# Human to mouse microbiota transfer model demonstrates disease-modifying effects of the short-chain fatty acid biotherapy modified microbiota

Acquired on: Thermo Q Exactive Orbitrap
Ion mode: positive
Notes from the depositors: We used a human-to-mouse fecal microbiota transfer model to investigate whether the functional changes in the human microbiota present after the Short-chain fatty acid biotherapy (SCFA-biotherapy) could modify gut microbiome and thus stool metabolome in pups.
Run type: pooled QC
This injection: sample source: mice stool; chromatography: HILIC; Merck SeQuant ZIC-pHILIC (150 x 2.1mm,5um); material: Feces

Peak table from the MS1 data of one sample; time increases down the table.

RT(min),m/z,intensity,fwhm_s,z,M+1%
17.31,846.3091,2.4e6,29,-,-
17.31,387.1622,1.5e6,20,-,-
17.31,258.0978,1.5e6,17,-,-
17.31,352.1148,1.4e6,14,-,-
17.32,453.2065,3.0e6,42,-,-
17.32,326.1448,1.4e6,53,-,-
17.32,978.3519,1.4e6,31,1,45
17.34,344.1569,2.9e6,16,-,-
17.34,365.1676,1.7e6,23,-,-
17.34,278.0878,1.1e6,18,-,-
17.34,176.1035,1.1e6,17,-,-
17.37,228.0509,1.1e6,15,-,-
17.40,425.2143,2.7e6,17,1,16
17.40,277.1759,2.3e6,34,-,-
17.40,178.1080,1.5e6,45,-,-
17.40,198.1132,1.2e6,62,-,-
17.45,400.2082,4.2e6,15,1,21
17.45,366.1411,3.3e6,55,1,20
17.45,160.0973,3.1e6,40,-,-
17.45,330.0939,2.5e6,15,1,17
17.45,216.6493,2.2e6,17,-,-
17.45,331.1470,1.3e6,23,-,-
17.46,422.1710,4.5e6,28,-,-
17.46,386.1923,1.3e6,14,-,-
17.48,299.1726,1.7e6,25,1,15
17.49,383.1240,3.5e6,15,1,17
17.51,329.1572,3.1e6,14,-,-
17.52,346.1770,1.7e6,32,-,-
17.52,200.0561,1.2e6,23,-,-
17.54,268.1753,1.7e6,34,-,-
17.54,1008.3636,1.3e6,28,-,-
17.56,660.2462,1.5e6,23,-,-
17.56,181.1341,1.0e6,49,-,-
17.59,404.2149,4.4e6,24,-,-
17.60,277.1040,1.8e6,15,1,16
17.63,291.1555,5.2e6,33,1,15
17.65,263.1607,5.7e6,59,-,-
17.66,238.0386,1.2e6,16,-,-
17.68,267.1572,1.4e6,22,-,-
17.68,430.2200,1.0e6,15,-,-
17.71,227.1010,2.1e6,14,-,-
17.71,741.2726,1.4e6,26,2,67
17.73,235.1295,4.0e6,16,-,-
17.73,359.2174,1.0e6,48,-,-
17.76,335.1572,2.3e6,20,-,-
17.77,228.6144,1.7e6,19,-,-
17.77,359.1682,1.1e6,18,-,-
17.79,391.1833,2.5e6,21,1,29
17.82,138.1030,2.4e6,29,-,-
17.82,260.0537,2.2e6,14,-,-
17.83,262.1404,1.4e6,18,-,-
17.87,269.1417,1.7e6,17,-,-
17.87,457.2249,1.3e6,21,-,-
17.88,307.1620,3.2e6,14,1,20
17.88,148.1120,2.5e6,7,-,-
17.88,237.1604,1.6e6,34,-,-
17.90,744.0831,1.1e6,7,-,-
17.91,456.2211,5.6e6,21,-,-
17.91,248.0771,2.9e6,14,-,-
17.91,348.1925,2.0e6,32,-,-
17.91,416.2026,1.9e6,15,-,-
17.91,379.1835,1.5e6,20,-,-
17.91,233.1252,1.3e6,11,-,-
17.91,756.2768,1.1e6,24,-,-
17.91,295.1503,1.1e6,31,-,-
17.97,249.1451,1.9e6,15,-,-
17.99,290.1466,2.8e6,13,-,-
18.01,200.1290,1.3e6,30,-,-
18.02,264.0718,1.1e6,19,-,-
18.04,149.1310,3.0e6,23,-,-
18.04,381.1871,1.4e6,16,-,-
18.04,295.2022,1.4e6,29,-,-
18.04,482.2186,1.2e6,24,-,-
18.05,224.1135,5.2e6,76,-,-
18.05,254.1504,2.9e6,25,1,18
18.05,349.1753,1.1e6,47,-,-
18.07,148.1238,4.3e6,13,-,-
18.07,310.0757,1.4e6,61,-,-
18.08,481.2150,5.1e6,31,-,-
18.08,376.1837,1.5e6,16,-,-
18.08,148.1787,1.4e6,19,-,-
18.08,191.1032,1.3e6,15,-,-
18.10,294.1817,5.5e6,26,-,-
18.10,220.1549,4.1e6,31,1,12
18.10,351.1766,3.7e6,37,-,-
18.10,148.0877,1.5e6,19,-,-
18.10,190.1080,1.3e6,62,-,-
18.12,148.1542,3.5e6,15,-,-
18.12,148.1174,2.9e6,8,-,-
18.13,147.1131,1.4e6,30,-,-
18.15,324.6796,2.0e6,33,-,-
18.16,148.1433,3.1e6,27,-,-
18.16,307.1774,1.2e6,70,-,-
18.22,323.1971,1.9e6,27,-,-
18.22,383.1239,1.3e6,16,-,-
18.24,323.1604,1.4e6,34,-,-
18.24,164.0922,1.2e6,31,-,-
18.27,188.1764,3.2e6,274,-,-
18.29,290.1723,1.9e6,26,-,-
18.29,362.1665,1.6e6,12,-,-
